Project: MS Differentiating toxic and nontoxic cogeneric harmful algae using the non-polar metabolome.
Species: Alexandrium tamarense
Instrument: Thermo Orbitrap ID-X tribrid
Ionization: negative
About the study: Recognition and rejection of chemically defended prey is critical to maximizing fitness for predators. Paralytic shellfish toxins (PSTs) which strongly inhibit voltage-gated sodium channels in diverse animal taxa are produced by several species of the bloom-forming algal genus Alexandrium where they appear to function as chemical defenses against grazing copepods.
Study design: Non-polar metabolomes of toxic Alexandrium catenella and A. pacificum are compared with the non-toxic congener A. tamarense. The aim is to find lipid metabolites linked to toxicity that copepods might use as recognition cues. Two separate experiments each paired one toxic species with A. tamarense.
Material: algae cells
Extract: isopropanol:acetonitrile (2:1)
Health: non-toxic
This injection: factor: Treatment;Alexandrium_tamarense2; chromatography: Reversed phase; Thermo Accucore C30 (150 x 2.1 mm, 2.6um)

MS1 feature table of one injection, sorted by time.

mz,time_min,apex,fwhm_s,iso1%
215.869,0.12,1.9e5,6,-
205.840,0.12,1.8e5,9,-
207.837,0.12,1.5e5,11,-
173.926,0.18,2.1e5,9,-
173.926,0.57,1.7e5,24,-
200.859,0.64,1.6e5,11,-
212.911,0.66,2.0e5,17,-
339.916,0.68,3.6e5,2,-
341.913,0.68,3.3e5,2,-
163.897,0.68,2.5e5,5,-
219.846,0.68,2.4e5,2,-
297.869,0.68,1.8e5,2,-
299.866,0.68,1.7e5,2,-
221.843,0.68,1.5e5,2,-
257.820,0.69,6.9e5,2,-
255.823,0.69,6.4e5,2,-
231.885,0.69,6.4e5,3,-
273.828,0.69,5.7e5,2,-
275.825,0.69,5.0e5,3,-
198.808,0.69,5.0e5,2,-
157.863,0.69,4.6e5,2,-
165.837,0.69,3.9e5,3,-
196.812,0.69,3.8e5,2,-
209.834,0.69,3.6e5,2,-
241.758,0.69,3.1e5,2,-
154.869,0.69,3.1e5,2,-
239.761,0.69,2.5e5,2,-
156.866,0.69,2.4e5,2,-
243.756,0.69,2.3e5,3,-
233.882,0.69,2.2e5,3,-
203.799,0.69,1.8e5,2,-
277.822,0.69,1.8e5,2,-
166.833,0.70,1.4e5,7,-
158.847,0.71,2.0e5,9,-
155.911,0.72,4.0e5,6,16
258.062,0.72,3.4e5,8,-
346.133,0.72,2.5e5,7,-
168.038,0.72,2.2e5,6,-
166.026,0.72,1.4e5,6,-
320.889,0.73,5.2e5,6,26
246.867,0.73,4.9e5,7,17
248.961,0.73,3.8e5,6,-
372.055,0.73,2.0e5,6,-
310.070,0.73,1.8e5,6,-
232.844,0.73,1.5e5,5,-
379.908,0.73,1.5e5,6,-
445.899,0.73,1.4e5,5,-
268.041,0.73,1.3e5,5,-
311.944,0.73,1.2e5,3,-
330.917,0.74,6.5e5,6,33
376.910,0.74,6.4e5,7,40
266.925,0.74,4.6e5,6,-
368.879,0.74,4.6e5,5,33
362.940,0.74,4.1e5,5,-
366.881,0.74,3.8e5,6,-
266.044,0.74,3.4e5,7,-
243.874,0.74,3.3e5,6,-
279.921,0.74,3.3e5,6,28
215.033,0.74,3.0e5,6,-
294.039,0.74,2.9e5,6,-
344.059,0.74,2.9e5,7,-
312.857,0.74,2.8e5,6,-
388.876,0.74,2.5e5,5,-
233.928,0.74,2.3e5,5,-
234.841,0.74,2.0e5,4,-
310.860,0.74,1.9e5,6,-
380.844,0.74,1.8e5,4,-
276.893,0.74,1.8e5,4,-
180.973,0.74,1.7e5,4,-
516.084,0.74,1.6e5,6,-
161.842,0.74,1.5e5,6,-
351.075,0.74,1.4e5,6,-
325.107,0.74,1.3e5,5,-
487.180,0.74,1.3e5,3,-
459.149,0.74,1.3e5,4,-
434.869,0.74,1.2e5,5,-
466.893,0.74,1.2e5,4,-
284.925,0.75,4.9e5,5,-
206.908,0.75,3.9e5,5,15
243.099,0.75,3.6e5,7,-
408.934,0.75,3.6e5,6,22
274.896,0.75,3.4e5,4,-
939.643,0.75,3.2e5,4,44
326.065,0.75,3.1e5,6,-
475.160,0.75,2.7e5,5,-
265.039,0.75,1.8e5,4,-
446.896,0.75,1.8e5,6,-
455.153,0.75,1.7e5,3,-
504.855,0.75,1.7e5,4,-
289.949,0.75,1.7e5,4,-
266.865,0.75,1.5e5,3,-
294.083,0.75,1.5e5,6,-
334.851,0.75,1.3e5,4,-
163.002,0.75,1.3e5,4,-
380.905,0.75,1.3e5,7,-
344.880,0.75,1.3e5,4,-
455.928,0.75,1.3e5,7,-
222.969,0.75,1.2e5,5,-
170.944,0.75,1.2e5,5,-
679.375,0.75,1.2e5,5,-
